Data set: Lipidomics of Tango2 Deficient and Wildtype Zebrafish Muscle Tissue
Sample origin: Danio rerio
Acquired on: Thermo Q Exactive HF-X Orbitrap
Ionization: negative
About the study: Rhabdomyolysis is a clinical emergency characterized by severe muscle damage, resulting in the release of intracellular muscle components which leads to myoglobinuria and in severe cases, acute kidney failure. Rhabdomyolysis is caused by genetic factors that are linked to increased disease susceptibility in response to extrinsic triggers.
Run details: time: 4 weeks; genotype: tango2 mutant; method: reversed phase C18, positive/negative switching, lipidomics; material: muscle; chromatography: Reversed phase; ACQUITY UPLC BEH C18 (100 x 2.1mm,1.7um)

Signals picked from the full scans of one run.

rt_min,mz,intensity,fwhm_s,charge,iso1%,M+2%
11.94,730.343,6.8e5,5,-,-,-
11.94,922.657,6.4e5,7,1,63,-
11.94,838.638,6.3e5,7,-,-,-
11.94,255.823,5.6e5,10,-,-,-
11.94,527.449,4.7e5,5,-,-,-
11.94,826.562,4.6e5,28,-,-,-
11.94,824.548,4.1e5,20,-,-,-
11.94,856.515,4.1e5,34,-,-,-
11.94,479.484,3.8e5,11,-,-,-
11.94,842.556,3.7e5,23,-,-,-
11.94,828.578,3.2e5,7,-,-,-
11.94,492.110,3.0e5,26,-,-,-
11.94,650.577,2.9e5,8,-,-,-
11.94,885.553,2.4e5,5,-,-,-
11.94,831.786,2.3e5,7,-,-,-
11.94,247.000,2.2e5,23,-,-,-
11.97,796.551,1.1e6,5,-,-,-
11.97,1038.719,1.0e6,8,1,67,-
11.97,936.675,9.8e5,8,1,78,-
11.97,789.551,8.5e5,101,-,-,-
11.97,915.497,5.5e5,5,-,-,-
11.97,257.819,4.9e5,10,-,-,-
11.97,792.595,3.9e5,11,-,-,-
11.97,461.004,3.4e5,22,-,-,-
11.97,259.816,2.4e5,7,-,-,-
11.97,541.029,2.0e5,12,-,-,-
11.99,670.602,9.5e5,8,1,57,-
11.99,768.640,9.3e5,8,1,52,-
11.99,902.697,9.1e5,7,1,57,-
11.99,676.628,6.1e5,5,-,-,-
11.99,660.574,5.9e5,11,-,-,-
11.99,903.650,5.7e5,5,-,-,-
11.99,919.687,4.9e5,5,-,-,-
11.99,228.990,3.2e5,54,-,-,-
11.99,361.010,2.1e5,11,-,-,-
12.01,970.725,1.4e6,7,1,64,-
12.01,908.654,1.2e6,5,1,57,83
12.01,877.632,8.9e5,10,1,53,-
12.01,814.645,7.7e5,10,1,38,-
12.01,249.978,2.8e5,20,-,-,-
12.01,1566.970,2.8e5,23,-,-,-
12.04,784.590,1.7e6,7,1,43,-
12.04,788.548,1.7e6,105,-,-,-
12.04,851.615,1.2e6,8,-,-,-
12.04,850.614,8.3e5,10,-,-,-
12.04,662.573,6.0e5,8,-,-,-
12.04,930.674,5.7e5,11,1,59,-
12.04,898.660,4.7e5,11,-,-,-
12.04,1081.728,4.0e5,7,-,-,-
12.04,990.659,4.0e5,15,-,-,-
12.04,218.980,3.2e5,97,-,-,-
12.04,537.795,2.6e5,11,-,-,-
12.06,840.696,1.4e6,5,1,51,-
12.06,1689.360,1.2e6,5,1,101,-
12.06,879.592,1.2e6,7,1,50,-
12.06,713.622,9.4e5,11,-,-,-
12.06,1054.709,8.1e5,7,-,-,-
12.06,883.589,6.9e5,5,-,-,-
12.06,991.904,6.6e5,5,-,-,-
12.06,919.564,5.9e5,5,-,-,-
12.06,650.611,5.8e5,16,-,-,-
12.06,1674.327,5.8e5,7,-,-,-
12.06,803.753,5.4e5,20,1,42,-
12.06,836.682,5.4e5,9,-,-,-
12.06,1647.305,3.7e5,8,-,-,-
12.06,1075.078,3.6e5,40,-,-,-
12.06,616.569,3.5e5,5,-,-,-
12.06,1132.724,3.4e5,5,-,-,-
12.06,846.084,3.1e5,25,-,-,-
12.06,332.997,3.0e5,140,-,-,-
12.06,399.008,2.4e5,20,-,-,-
12.08,944.709,2.1e6,7,1,74,-
12.08,870.668,2.0e6,7,1,48,-
12.08,819.663,1.9e6,7,1,49,-
12.08,759.642,1.9e6,5,1,43,-
12.08,1671.360,1.7e6,5,-,-,-
12.08,909.693,1.4e6,7,-,-,-
12.08,920.653,1.3e6,11,1,56,-
12.08,971.654,1.2e6,5,-,-,-
12.08,990.713,1.2e6,4,-,-,-
12.08,1044.613,9.7e5,7,-,-,-
12.08,756.592,5.4e5,11,-,-,-
12.08,886.703,5.1e5,8,-,-,-
12.08,794.075,3.7e5,26,-,-,-
12.08,405.016,3.2e5,34,-,-,-
12.08,536.795,2.4e5,14,-,-,-
12.08,264.991,2.4e5,28,-,-,-
12.10,1011.876,2.0e6,8,1,78,34
12.10,689.684,1.2e6,9,1,51,-
12.10,1028.869,6.7e5,11,-,-,-
12.10,746.614,6.5e5,78,-,-,-
12.10,1001.846,6.1e5,8,-,-,-
12.10,654.563,6.1e5,11,-,-,-
12.10,915.636,5.4e5,8,-,-,-
12.10,778.566,3.5e5,18,-,-,-
12.10,434.026,2.8e5,28,-,-,-
12.10,341.109,2.3e5,23,-,-,-
12.13,814.680,2.0e6,7,1,53,-
12.13,780.594,2.0e6,7,1,50,25
12.13,823.673,1.3e6,5,-,-,-
12.13,1644.344,1.2e6,5,1,103,-
12.13,938.688,1.2e6,12,-,-,-
12.13,622.580,9.6e5,5,1,39,-
12.13,493.500,8.0e5,24,1,40,-
12.13,652.591,7.1e5,9,-,-,-
12.13,716.598,5.2e5,5,1,46,-
12.13,813.073,4.3e5,23,-,-,-
12.13,852.574,3.3e5,27,-,-,-
12.13,323.013,2.3e5,20,-,-,-
12.15,800.663,2.0e6,19,-,-,-
12.15,810.606,1.3e6,16,1,58,-
12.15,680.622,1.2e6,8,1,54,-
12.15,945.640,1.2e6,5,-,-,-
12.15,719.695,1.0e6,8,1,51,-
12.15,962.691,9.0e5,12,-,-,-
12.15,1018.594,8.2e5,7,1,68,-
12.15,729.619,7.8e5,85,-,-,-
12.15,837.635,7.6e5,17,-,-,-
12.15,847.569,6.2e5,5,-,-,-
12.15,889.620,5.1e5,7,-,-,-
12.15,1636.314,4.7e5,5,-,-,-
12.15,768.596,4.3e5,12,-,-,-
12.15,976.587,3.6e5,5,-,-,-
12.15,762.510,3.4e5,39,-,-,-
12.17,680.578,1.4e6,7,1,65,-
12.17,628.546,1.2e6,7,1,56,-
12.17,805.586,5.9e5,16,-,-,-
12.17,707.597,5.2e5,5,-,-,-
12.17,864.528,4.1e5,8,-,-,-
12.19,1310.127,1.0e6,9,1,93,-
12.19,717.436,9.2e5,7,-,-,-
12.19,769.467,6.5e5,7,-,-,-
12.19,840.577,5.6e5,5,-,-,-
12.19,719.433,5.5e5,5,-,-,-
12.19,207.139,4.4e5,26,-,-,-
12.19,301.671,3.2e5,13,-,-,-
12.19,857.569,2.9e5,5,-,-,-
12.21,746.573,1.4e6,7,1,53,-
12.21,936.676,9.4e5,14,1,60,-
12.21,775.758,6.3e5,9,1,52,-
12.21,879.670,3.1e5,8,-,-,-
12.21,379.001,2.9e5,13,-,-,-
12.21,247.000,2.4e5,32,-,-,-
12.24,806.611,1.1e6,5,-,-,-
12.24,507.516,5.6e5,30,-,-,-
12.24,751.612,5.5e5,19,1,47,-
12.24,964.701,4.4e5,14,-,-,-
12.24,830.600,4.3e5,27,-,-,-
12.24,501.016,2.7e5,70,-,-,-
12.24,828.579,2.5e5,14,-,-,-
12.24,242.176,2.1e5,11,-,-,-
12.26,817.684,2.1e6,7,1,35,-
12.26,877.707,1.9e6,7,1,55,-
12.26,838.682,1.3e6,9,1,76,-
12.26,742.579,1.1e6,19,1,48,-
12.26,895.694,1.0e6,7,1,42,-
12.26,939.691,7.4e5,13,1,55,-
12.26,1145.808,7.3e5,9,1,90,-
12.26,835.675,5.3e5,5,-,-,-
12.26,420.991,2.6e5,20,-,-,-
12.26,519.026,2.0e5,27,-,-,-
12.28,900.674,1.8e6,7,1,70,-
12.28,656.601,1.2e6,7,1,59,-
12.28,870.710,1.2e6,14,-,-,-
12.28,692.579,6.3e5,7,1,46,-
12.28,906.684,6.2e5,8,-,-,-
12.28,840.651,5.3e5,12,-,-,-
12.28,763.477,4.4e5,11,-,-,-
12.28,889.689,3.3e5,8,-,-,-
12.28,820.517,2.6e5,11,-,-,-
12.28,206.973,2.3e5,16,-,-,-
12.28,758.572,2.1e5,14,-,-,-
12.30,702.607,1.8e6,7,1,44,-
12.30,674.588,1.2e6,8,1,51,-
12.30,832.614,7.4e5,10,-,-,-
12.30,620.601,4.4e5,9,-,-,-
12.30,719.590,3.5e5,12,-,-,-
12.30,733.709,3.0e5,10,-,-,-
12.30,865.581,2.7e5,12,-,-,-
12.30,508.519,2.3e5,14,-,-,-
12.30,337.206,1.6e5,9,-,-,-
12.30,259.001,1.5e5,15,-,-,-
12.33,809.656,1.9e6,5,1,58,-
12.33,301.688,5.1e5,11,-,-,-
12.33,806.392,4.4e5,7,-,-,-
12.33,903.720,3.9e5,11,-,-,-
12.33,397.227,2.2e5,14,-,-,-
12.35,869.677,2.1e6,7,-,-,-
12.35,710.633,1.5e6,7,1,43,-
12.35,814.636,1.4e6,12,1,65,-
12.35,893.610,1.3e6,7,1,62,-
12.35,676.590,1.3e6,8,1,53,-
12.35,990.719,1.0e6,7,1,46,-
12.35,988.707,9.9e5,5,-,-,-
12.35,791.751,9.5e5,8,1,42,-
12.35,630.586,9.4e5,5,-,-,-
12.35,773.742,8.2e5,11,1,47,-
12.35,897.604,8.0e5,5,-,-,-
12.35,933.580,6.7e5,4,1,69,-
12.35,1004.675,5.5e5,5,-,-,-
